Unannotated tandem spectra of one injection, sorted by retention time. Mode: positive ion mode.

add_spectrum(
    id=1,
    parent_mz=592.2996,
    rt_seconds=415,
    m_z=[180.100,181.104,299.138,300.142,301.152,302.156,303.163,442.228,443.234,444.224,460.240,461.244,466.234,467.235,592.299],
    rel_int=[54,5,56,12,100,22,22,88,26,6,16,9,9,6,26]
)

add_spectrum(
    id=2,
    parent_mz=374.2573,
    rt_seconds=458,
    m_z=[67.055,81.069,95.083,105.070,109.097,121.098,131.000,149.010,167.022,197.114,206.123,223.047,319.194,337.203,338.209,339.210,355.215,356.211],
    rel_int=[4,8,8,4,4,4,33,34,7,7,4,5,27,100,21,4,11,7]
)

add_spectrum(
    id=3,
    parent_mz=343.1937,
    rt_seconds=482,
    m_z=[71.953,189.041,201.045,211.062,343.194],
    rel_int=[5,4,6,5,100]
)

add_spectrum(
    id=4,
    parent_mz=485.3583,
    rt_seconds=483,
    m_z=[186.060,321.275,322.277,343.201,483.346,485.358],
    rel_int=[2,62,12,2,5,100]
)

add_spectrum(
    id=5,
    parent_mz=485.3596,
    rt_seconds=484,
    m_z=[186.064,187.042,321.274,322.280,337.201,451.298,483.341,485.359],
    rel_int=[1,2,39,8,1,2,4,100]
)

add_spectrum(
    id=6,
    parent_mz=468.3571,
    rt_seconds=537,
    m_z=[186.063,305.279,468.358],
    rel_int=[16,5,100]
)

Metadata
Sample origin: Mus musculus
Mass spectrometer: impact
Study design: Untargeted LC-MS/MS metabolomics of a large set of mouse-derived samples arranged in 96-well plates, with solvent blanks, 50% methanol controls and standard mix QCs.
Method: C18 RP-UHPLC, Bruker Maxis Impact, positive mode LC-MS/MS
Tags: GNPS, Metabolomics, mus musculus
Accession: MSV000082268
